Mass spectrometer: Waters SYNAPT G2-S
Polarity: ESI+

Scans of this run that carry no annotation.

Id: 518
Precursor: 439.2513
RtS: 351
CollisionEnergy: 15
x: [58.9116,135.9970,196.0185,258.1151,261.1323,273.8184,274.8809,284.8215,328.9229,341.0469,357.2855,361.2045,375.8653,376.1507,378.8156,422.7103,429.3574,431.4073]
rel_int: [48,60,49,79,40,72,70,52,61,46,61,42,43,64,53,43,57,100]

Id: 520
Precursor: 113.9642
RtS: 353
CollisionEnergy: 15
x: [89.9867]
rel_int: [100]

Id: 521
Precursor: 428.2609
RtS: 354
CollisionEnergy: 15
x: [98.0583,106.0674,135.0896,143.0948,154.9773,176.0829,178.9774,184.1187,203.1110,206.8251,227.0757,283.8086,295.7838,310.2973,325.8641,329.7896,340.1696,423.7249]
rel_int: [32,45,36,36,50,58,31,49,31,39,100,37,33,47,40,36,38,35]

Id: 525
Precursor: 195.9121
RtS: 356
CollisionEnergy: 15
x: [70.9424,90.0357,92.0486,96.9599,98.9760,100.9700,113.9633,150.9164,156.9907,174.9745,185.1857]
rel_int: [35,100,51,65,51,33,51,56,86,63,49]

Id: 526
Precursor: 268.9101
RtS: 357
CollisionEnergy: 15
x: [79.0512,112.9902,130.9102,133.9089,140.8759,145.0400,145.0994,146.9161,146.9454,149.0271,155.8590,169.9023,185.8834,199.1182,200.9453,210.8853,226.1598,264.0288]
rel_int: [30,39,27,41,26,26,55,37,100,36,73,35,47,34,64,58,28,34]

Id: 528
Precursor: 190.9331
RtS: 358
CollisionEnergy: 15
x: [105.9638,107.0476,117.0717,118.9224,119.0850,132.9033,133.0979,135.0470,176.9075]
rel_int: [87,100,100,67,56,50,90,90,100]

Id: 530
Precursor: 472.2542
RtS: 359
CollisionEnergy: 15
x: [73.0954,84.9903,102.9801,122.9389,138.0319,157.1112,211.0345,261.1768,320.9398,346.4258,348.8260,375.1998,394.4112,415.2462,451.3685,453.8897,466.7362,472.2549]
rel_int: [1,1,1,1,1,1,1,1,1,1,1,1,1,1,1,1,1,100]

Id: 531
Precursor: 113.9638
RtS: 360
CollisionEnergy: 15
x: [71.0636,85.1407,98.9625]
rel_int: [100,41,51]

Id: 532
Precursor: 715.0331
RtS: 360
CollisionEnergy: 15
x: [110.0726,140.1237,154.0680,252.1342,266.2327,406.4715,412.2902,508.2812,512.7785,548.2545,591.6115,602.8116,605.8553,616.3481,618.9430,686.6465,710.1940,715.0244]
rel_int: [100,57,30,30,32,40,37,39,38,56,35,31,35,37,34,31,41,41]

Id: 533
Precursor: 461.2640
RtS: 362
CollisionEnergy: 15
x: [79.0532,106.0737,119.0875,143.0801,171.1161,181.0820,183.1168,197.1320,209.1348,209.2110,227.1431,241.1940,266.2029,287.1476,334.7617,341.7698,343.1562,451.2387]
rel_int: [46,47,74,52,82,64,54,99,100,58,75,45,44,50,46,89,54,51]

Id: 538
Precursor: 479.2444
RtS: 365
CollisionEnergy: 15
x: [126.0234,193.0128,196.0426,241.1939,248.1118,274.0081,276.8566,281.2319,319.2303,323.7670,335.2298,345.9893,385.7171,387.8376,456.2519,462.2677,470.2604,479.2444]
rel_int: [17,17,27,25,23,21,22,16,19,27,19,18,22,25,16,34,16,100]

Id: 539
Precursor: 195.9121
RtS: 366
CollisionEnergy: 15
x: [72.9377,77.0379,87.9458,96.9598,113.9637,113.9678,114.9670,115.9634,120.9520,153.0693,161.0963,175.8862,181.1189]
rel_int: [26,26,19,25,100,27,30,14,12,24,37,12,13]

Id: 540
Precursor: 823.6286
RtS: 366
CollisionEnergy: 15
x: [110.0718,120.0808,184.0744,349.1376,440.2299,519.2729,612.3323,634.5858,678.3323,679.4044,687.8237,703.7461,745.3561,756.0952,764.0427,808.5862,809.4125,813.9408]
rel_int: [44,84,43,44,58,100,59,63,50,45,79,50,58,94,49,48,47,50]

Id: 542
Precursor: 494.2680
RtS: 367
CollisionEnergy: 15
x: [126.0223,212.0553,277.7543,373.3253,379.7009,383.1943,476.0792,494.2678]
rel_int: [1,1,1,1,1,1,1,100]

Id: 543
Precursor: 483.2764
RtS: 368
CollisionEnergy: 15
x: [133.0840,164.8889,167.0263,178.1148,183.1499,193.0938,202.1032,210.0565,235.1171,257.0791,362.1308,370.2317,384.7277,387.7676,403.2600,410.1965,449.2338,473.2574]
rel_int: [49,42,61,63,49,38,51,38,40,40,100,42,39,42,50,55,39,49]

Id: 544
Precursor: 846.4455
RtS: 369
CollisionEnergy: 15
x: [70.0631,86.0969,101.0721,184.0752,289.7175,480.2741,521.3760,532.3014,632.2327,718.5179,745.0507,746.0739,775.4570,797.4022,818.1957,833.9089,837.4651,844.5609]
rel_int: [41,83,47,44,42,51,44,77,55,77,44,100,89,73,60,44,46,95]

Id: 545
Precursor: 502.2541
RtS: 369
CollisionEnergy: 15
x: [89.0597,141.0471,221.0679,227.9833,229.1235,231.0348,241.0895,314.1560,332.7245,333.8574,357.0952,385.2024,417.1966,420.6784,435.8970,472.2515,494.1930,502.2605]
rel_int: [20,24,19,20,16,24,16,21,28,17,18,15,31,20,18,21,17,100]

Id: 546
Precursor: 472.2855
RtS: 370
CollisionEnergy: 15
x: [79.0551,88.0321,120.0794,185.0952,191.0182,199.1465,227.0994,239.0753,283.0903,286.8240,311.0613,331.1851,335.2294,371.8119,397.1290,397.3077,410.0459,429.2281]
rel_int: [33,31,49,43,37,43,41,31,31,35,58,35,33,57,35,32,100,47]

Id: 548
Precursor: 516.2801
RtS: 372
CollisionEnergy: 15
x: [62.0933,74.9155,85.0639,124.0804,125.0013,144.8316,207.1144,257.7314,258.9771,335.3900,403.9947,427.3564,431.2475,445.8801,453.2675,485.5836,491.1465,516.2804]
rel_int: [3,2,1,2,1,2,2,2,2,1,2,2,2,2,2,2,2,100]

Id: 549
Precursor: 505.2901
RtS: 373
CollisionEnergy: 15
x: [156.1657,165.0493,166.0847,208.0433,210.8199,243.0286,274.2736,325.1354,328.2555,343.1063,345.1428,367.7049,380.3388,402.8755,439.4241,460.4766,466.7554,484.2351]
rel_int: [53,54,62,100,48,61,92,48,56,64,46,55,68,52,53,53,64,52]

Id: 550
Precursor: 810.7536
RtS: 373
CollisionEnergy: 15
x: [84.0444,84.0812,86.0967,110.0725,136.0772,184.0728,574.2902,687.1733,724.6746,736.9392,747.4484,758.5291,760.0068,771.4822,799.8600,801.8247,804.8960,808.2400]
rel_int: [55,45,79,54,55,94,46,44,56,44,51,76,43,50,47,91,66,100]

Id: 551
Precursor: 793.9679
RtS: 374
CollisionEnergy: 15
x: [120.0811,129.1015,233.0914,406.7083,595.4048,597.7719,651.6734,678.1768,692.8859,714.3282,724.5685,724.6856,729.6155,731.3492,760.7119,778.8430,786.0512,790.3011]
rel_int: [93,38,41,46,100,43,46,40,40,39,61,44,44,42,74,78,44,50]

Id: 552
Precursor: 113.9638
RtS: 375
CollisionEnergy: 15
x: [114.0895]
rel_int: [100]

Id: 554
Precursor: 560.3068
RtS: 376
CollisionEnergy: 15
x: [69.0385,70.9009,71.9724,87.0355,101.0082,119.8578,122.0431,130.1042,201.9885,560.3068]
rel_int: [1,1,1,1,1,1,1,1,1,100]

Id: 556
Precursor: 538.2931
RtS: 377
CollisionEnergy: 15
x: [127.9158,133.0837,149.0483,211.1441,234.1513,235.1510,237.0772,261.1249,278.7647,334.0066,408.8832,413.2450,499.2607,501.3095,507.2324,509.7784,523.1823,538.2953]
rel_int: [64,71,31,38,57,51,37,35,34,48,53,31,38,42,31,37,45,100]

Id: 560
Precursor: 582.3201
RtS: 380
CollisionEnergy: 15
x: [50.9175,54.9390,63.0322,68.9970,69.8985,70.9022,72.0759,82.8939,83.8737,90.9192,101.9872,105.1411,113.9097,133.0909,289.8673,388.0540,529.5920,582.3197]
rel_int: [10,4,2,3,2,2,2,3,4,2,2,2,2,3,6,2,2,100]

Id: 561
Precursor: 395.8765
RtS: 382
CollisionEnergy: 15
x: [93.0382,121.0271,125.0936,132.0835,145.1016,148.0960,185.0989,198.1348,220.9563,229.0269,232.1328,245.0997,253.8522,256.0219,319.1899,322.1412,338.1288,377.2273]
rel_int: [50,40,46,68,100,48,68,68,57,62,71,48,47,38,43,57,47,61]

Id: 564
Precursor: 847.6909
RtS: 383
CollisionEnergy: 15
x: [112.0884,120.0828,129.1035,136.0742,184.0763,212.1030,267.1632,285.1394,334.1813,602.9289,639.3572,696.5490,706.6613,772.6135,799.2650,799.4005,810.1232,839.9407]
rel_int: [53,57,88,56,41,69,49,44,41,100,72,93,57,56,52,70,63,42]

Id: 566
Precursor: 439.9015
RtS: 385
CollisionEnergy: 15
x: [54.0321,59.0031,69.9392,70.9447,76.0100,76.0923,84.1161,90.9924,95.9167,114.8449,118.0155,145.0359,175.0380,271.2430,273.8489,336.0909,368.2828,439.9032]
rel_int: [50,60,38,36,30,30,100,25,53,42,25,37,48,64,33,29,30,51]

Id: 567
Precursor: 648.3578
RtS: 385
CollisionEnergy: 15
x: [133.0856,184.0757,217.1275,301.0772,365.0956,383.0101,394.1100,482.1258,485.1855,498.2084,505.8059,546.7743,577.5995,583.2586,586.0938,635.3306,636.3830,648.3582]
rel_int: [2,2,2,2,2,4,2,2,2,2,2,2,4,2,2,3,3,100]

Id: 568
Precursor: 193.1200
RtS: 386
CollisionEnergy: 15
x: [72.9385,97.0696,107.0487,109.1032,113.9663,114.9657,125.0047,135.0588,151.0572,152.0658,165.0692,167.0856,173.0824,178.0809,179.0827,182.1049,182.1127,191.0784]
rel_int: [42,98,100,30,100,31,39,54,48,40,84,51,31,52,40,40,31,33]

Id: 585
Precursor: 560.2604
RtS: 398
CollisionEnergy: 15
x: [156.8374,518.2198,519.2217,519.2319,526.2089,534.1931,542.2454,560.2600]
rel_int: [2,4,1,1,1,1,1,100]

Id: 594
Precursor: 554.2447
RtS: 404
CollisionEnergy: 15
x: [148.0044,248.0257,398.2286,500.2103,512.3128,513.3123,516.2079,517.2061,518.2216,519.2236,534.2155,535.2219,536.2333,537.2281,537.2401,538.2309,540.2319,554.2411]
rel_int: [6,4,4,10,4,5,12,4,35,9,5,4,32,5,10,6,4,100]

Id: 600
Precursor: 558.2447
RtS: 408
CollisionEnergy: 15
x: [206.0756,264.2384,516.2089,540.2315,552.2307,558.2449]
rel_int: [1,1,2,3,1,100]

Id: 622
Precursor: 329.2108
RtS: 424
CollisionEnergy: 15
x: [79.0542,91.0548,105.0698,106.0759,107.0855,133.0750,157.1028,159.1201,165.0712,171.1184,199.0756,217.8442,218.8489,227.8652,227.8810,249.8372,299.9352,329.2082]
rel_int: [41,44,66,38,45,39,38,48,46,75,44,100,46,72,38,65,43,42]

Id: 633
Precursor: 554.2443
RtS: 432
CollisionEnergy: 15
x: [248.0272,429.2381,446.1660,482.2015,498.1970,500.2125,501.2151,502.2186,512.3047,513.3090,518.2225,519.2270,520.2231,536.2338,537.2345,538.2319,538.2447,554.2442]
rel_int: [2,2,2,2,2,36,12,3,10,4,16,5,2,34,12,3,2,100]

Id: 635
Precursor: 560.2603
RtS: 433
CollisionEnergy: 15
x: [518.2234,542.2466,542.2579,543.2523,554.2452,560.2604]
rel_int: [1,2,2,1,2,100]

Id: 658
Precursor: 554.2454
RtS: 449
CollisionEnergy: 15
x: [248.0272,249.0298,411.2261,429.2390,446.1679,482.1969,500.2124,501.2173,502.2154,518.2222,518.2358,519.2274,520.2264,536.2343,537.2375,538.2260,538.2423,554.2444]
rel_int: [1,1,2,2,1,2,38,10,5,16,3,6,1,43,11,2,1,100]

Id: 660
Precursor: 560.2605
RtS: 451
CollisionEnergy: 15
x: [184.0741,518.2216,536.2362,542.2476,542.2612,543.2528,554.2443,560.2604]
rel_int: [1,1,1,3,1,1,2,100]

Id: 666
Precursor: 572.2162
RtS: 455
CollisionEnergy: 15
x: [211.1503,385.7631,386.2757,387.2924,396.3076,431.2715,490.1815,514.1812,516.1811,517.1879,519.1866,535.2074,536.1846,536.2009,553.2122,554.2006,554.2491,572.2148]
rel_int: [19,18,25,20,34,57,34,30,100,28,19,25,40,43,21,42,20,47]

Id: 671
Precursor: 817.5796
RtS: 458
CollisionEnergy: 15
x: [184.0735,185.0781,207.8579,333.1321,395.2584,451.1748,457.3047,523.2422,539.2841,554.2460,560.2673,572.9042,630.7029,695.3735,710.9357,766.0695,793.2233,805.3778]
rel_int: [100,38,15,12,15,15,14,17,14,20,13,16,35,12,20,17,13,14]

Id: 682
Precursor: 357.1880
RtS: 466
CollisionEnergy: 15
x: [88.0218,110.9757,122.9769,137.0049,147.1154,160.0754,171.1195,184.8898,189.1300,190.0282,219.0068,223.9453,239.1088,316.9218,318.9262,322.1822,344.1577,357.1923]
rel_int: [100,21,22,20,22,27,29,29,22,22,23,21,23,43,32,21,55,84]

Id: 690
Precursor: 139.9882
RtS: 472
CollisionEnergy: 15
x: [98.9589,98.9624,99.9594,100.9565,101.9553,114.9632,115.0579,128.0625]
rel_int: [48,69,39,29,45,43,100,86]

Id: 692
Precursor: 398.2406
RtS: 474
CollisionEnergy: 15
x: [398.2407]
rel_int: [100]

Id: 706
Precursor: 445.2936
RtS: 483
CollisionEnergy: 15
x: [60.0822,79.0549,105.0699,107.0859,165.0478,169.1004,171.1156,171.1456,183.1172,193.0971,201.1587,268.2219,269.1207,288.2953,366.6830,429.1954,431.3188,445.2914]
rel_int: [7,7,7,9,10,8,8,7,9,9,7,9,9,8,7,7,9,100]

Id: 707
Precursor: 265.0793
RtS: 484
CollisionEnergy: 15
x: [75.9869,94.9765,107.0843,126.0310,131.0883,141.0731,150.0258,154.9463,160.9310,160.9833,162.1386,164.0326,165.0714,181.9408,204.9528,207.1191,220.1643,265.0777]
rel_int: [4,16,8,4,4,8,5,4,100,5,4,4,5,3,4,4,4,16]

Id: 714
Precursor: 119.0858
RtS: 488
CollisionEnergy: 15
x: [77.0969,91.0547]
rel_int: [46,100]

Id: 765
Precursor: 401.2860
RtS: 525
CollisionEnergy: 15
x: [401.2862]
rel_int: [100]

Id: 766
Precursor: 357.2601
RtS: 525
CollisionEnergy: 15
x: [357.2603]
rel_int: [100]

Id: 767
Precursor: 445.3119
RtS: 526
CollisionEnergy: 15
x: [165.0488,445.3123]
rel_int: [1,100]

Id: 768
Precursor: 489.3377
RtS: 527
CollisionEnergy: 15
x: [184.0742,431.2490,489.3380]
rel_int: [1,1,100]

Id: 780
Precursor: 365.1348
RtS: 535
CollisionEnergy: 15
x: [81.0673,86.0958,105.0716,161.1299,215.8383,245.9842,245.9974,254.2048,259.9988,263.1563,272.0001,281.0566,304.2568,310.0237,312.2103,323.1395,326.1756,359.1683]
rel_int: [37,83,38,38,46,35,29,46,54,40,63,42,62,31,37,37,31,100]

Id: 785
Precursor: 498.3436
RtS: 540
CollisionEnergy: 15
x: [86.0979,104.1071,124.9997,133.1508,145.1002,160.9754,166.0638,184.0734,185.0762,186.0772,314.2723,459.2488,464.2833,465.2814,479.3284,479.3390,480.3289,498.3415]
rel_int: [19,30,16,3,4,3,5,100,37,17,4,12,13,4,11,5,7,11]

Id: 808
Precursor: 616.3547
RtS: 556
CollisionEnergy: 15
x: [121.0661,135.0806,146.9821,184.0722,184.0764,411.3073,433.2897,434.2939,435.2975,441.2379,475.3323,475.3453,476.3387,476.3496,557.2826,558.2847,559.2910,616.3553]
rel_int: [4,3,5,13,4,6,100,34,8,7,5,8,4,5,73,26,6,51]

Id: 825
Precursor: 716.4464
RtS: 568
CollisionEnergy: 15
x: [86.0965,104.1077,124.9994,184.0735,185.0759,186.0793,341.3017,535.3568,536.3622,659.3485,660.3484,716.4460]
rel_int: [10,1,6,100,9,1,1,5,1,4,1,41]

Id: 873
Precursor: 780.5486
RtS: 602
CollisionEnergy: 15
x: [86.0968,95.0854,124.9993,146.9822,184.0736,465.2352,575.5004,576.5037,577.5057,597.4831,598.4862,599.4926,721.4750,722.4770,723.4680,723.4853,724.4835,780.5479]
rel_int: [3,1,2,10,22,2,14,6,1,45,20,4,33,14,1,3,1,100]

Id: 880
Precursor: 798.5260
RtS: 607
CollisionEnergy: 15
x: [125.0012,184.0736,545.1161,575.5057,576.5017,617.4366,659.4936,708.5263,737.4481,738.4540,739.4512,740.4518,740.4633,780.5066,793.6642,796.5121,796.5251,798.5290]
rel_int: [4,87,4,4,5,3,3,4,13,73,49,12,8,5,5,8,6,100]

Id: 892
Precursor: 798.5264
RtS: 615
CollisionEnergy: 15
x: [86.0965,184.0747,575.5044,576.5005,614.4507,614.4651,737.4365,737.4509,738.4536,739.4492,739.4636,740.4417,740.4573,741.4104,741.4493,796.5123,796.5282,798.5252]
rel_int: [7,15,7,4,3,4,6,7,90,25,19,6,13,3,3,4,9,100]

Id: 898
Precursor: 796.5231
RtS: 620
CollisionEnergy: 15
x: [86.0966,125.0023,162.9583,164.9566,184.0742,510.3015,575.5004,576.5021,613.4605,614.4575,615.4557,737.4485,738.4501,739.4290,739.4532,740.4519,758.4293,796.5217]
rel_int: [3,1,1,1,5,1,3,1,4,2,1,55,25,1,8,1,1,100]

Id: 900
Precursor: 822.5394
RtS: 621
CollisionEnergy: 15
x: [86.0961,125.0002,133.0857,184.0737,362.0362,598.3510,639.4460,640.4700,640.5955,662.4444,716.2314,763.4672,764.3829,764.4547,764.4719,765.4547,765.4713,822.5383]
rel_int: [4,6,4,58,4,4,4,5,7,8,7,46,5,23,12,7,12,100]

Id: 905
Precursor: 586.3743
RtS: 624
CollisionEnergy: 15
x: [81.0711,89.0636,111.1133,127.8918,159.1145,201.1627,201.1675,382.0101,411.3083,445.3612,461.2080,472.2003,487.3078,520.5316,528.3830,530.6486,531.6304,582.3149]
rel_int: [26,36,29,55,71,83,37,59,28,61,24,43,28,39,24,32,28,100]

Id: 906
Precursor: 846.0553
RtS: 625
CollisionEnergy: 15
x: [86.0963,125.0008,146.9829,184.0733,185.0769,522.8038,597.4879,598.4821,686.4390,691.0912,721.4761,780.5505,781.5386,781.5554,787.4567,788.4748,789.4694,828.5419]
rel_int: [6,12,3,100,8,3,14,5,9,3,9,39,8,16,3,3,6,3]

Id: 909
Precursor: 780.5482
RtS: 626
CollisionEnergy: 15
x: [86.0967,146.9815,184.0741,465.2282,465.2377,466.2408,575.5013,576.5067,577.5051,597.4841,598.4870,599.4886,600.4890,721.4753,722.4794,723.4792,724.4890,780.5473]
rel_int: [2,8,14,1,3,1,15,5,1,46,20,4,1,37,17,5,1,100]

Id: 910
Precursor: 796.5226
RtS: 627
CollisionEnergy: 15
x: [86.0962,124.9990,146.9887,162.9540,184.0730,185.0747,575.5036,613.4470,613.4585,737.4512,738.4453,738.4672,739.4467,739.4594,740.5679,780.5058,780.5349,796.5222]
rel_int: [7,6,2,8,48,3,4,4,6,61,17,6,8,5,2,2,3,100]

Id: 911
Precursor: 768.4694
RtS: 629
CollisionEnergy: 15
x: [86.0959,184.0724,339.2898,340.2984,465.2375,597.4792,598.4889,601.5106,625.5117,626.5146,626.5269,627.5220,721.4738,754.5285,758.5699,759.5521,768.4606,768.4758]
rel_int: [11,100,9,15,10,10,7,8,7,33,26,18,10,7,16,8,7,11]

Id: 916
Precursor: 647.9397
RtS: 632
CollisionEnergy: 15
x: [125.0011,184.0694,184.0734,271.1465,331.7528,371.7801,425.2667,531.5701,546.5391,557.3421,561.3014,566.0076,575.6197,606.3765,614.8783,629.8624,639.4056,639.4325]
rel_int: [44,63,70,44,61,73,44,47,48,100,65,83,74,45,58,43,51,52]

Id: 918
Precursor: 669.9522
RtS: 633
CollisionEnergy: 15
x: [89.0599,271.1177,285.2602,343.2030,397.4379,406.8507,447.3719,473.3150,490.3570,507.2881,507.3651,522.7405,539.2549,555.1873,613.3455,636.2655,636.3815,647.3978]
rel_int: [100,98,63,56,57,85,63,70,72,52,56,68,68,61,76,63,65,56]

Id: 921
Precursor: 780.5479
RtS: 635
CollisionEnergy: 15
x: [86.0963,125.0002,146.9818,184.0741,465.2400,575.5021,576.4973,576.5087,597.4810,598.4856,599.4907,600.4923,623.5032,721.4759,722.4786,723.4667,723.4795,780.5477]
rel_int: [3,2,14,32,2,17,1,4,42,24,5,2,1,34,17,2,3,100]

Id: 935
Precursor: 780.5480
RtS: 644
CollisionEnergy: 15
x: [86.0959,124.9999,146.9833,184.0730,466.2362,575.4974,576.5023,577.5135,597.4829,598.4735,598.4902,599.4834,599.4959,709.2284,721.4735,722.4789,722.4907,780.5476]
rel_int: [3,3,7,56,2,12,5,2,29,3,13,3,3,2,34,15,4,100]

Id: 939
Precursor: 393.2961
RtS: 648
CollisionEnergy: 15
x: [165.1253,198.1086,208.1812,305.3011,311.0753,360.3747,393.2986]
rel_int: [7,11,9,7,10,7,100]

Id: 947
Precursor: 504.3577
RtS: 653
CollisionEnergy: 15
x: [95.0475,235.0521,239.1461,249.1041,289.1470,291.1125,312.1773,347.1745,380.9456,453.6836]
rel_int: [19,45,31,42,38,100,19,38,22,22]

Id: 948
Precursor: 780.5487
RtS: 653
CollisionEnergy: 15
x: [86.0969,146.9821,184.0735,575.5048,576.4993,576.5097,596.4395,597.4807,598.4867,599.4850,599.4986,721.4716,721.4852,722.4612,722.4800,723.4763,764.5443,780.5482]
rel_int: [7,15,35,20,5,5,3,48,22,3,4,23,17,4,23,3,7,100]

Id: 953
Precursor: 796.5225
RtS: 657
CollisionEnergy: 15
x: [125.0010,184.0741,186.1244,283.1749,519.7551,541.3837,603.5340,612.4681,622.9859,673.5061,673.5222,674.5206,685.4296,737.4484,738.4583,739.4440,780.5244,796.5207]
rel_int: [10,100,5,4,5,5,6,4,5,9,8,8,6,39,12,12,5,57]

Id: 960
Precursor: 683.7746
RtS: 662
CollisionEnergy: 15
x: [86.0967,129.0750,202.0763,247.1683,317.2023,317.2098,429.2848,469.2906,501.3606,527.3629,535.8187,559.3785,573.3333,597.8386,624.5665,627.7386,661.7402,662.0579]
rel_int: [28,18,23,34,35,100,22,38,18,25,26,23,33,18,19,27,65,22]
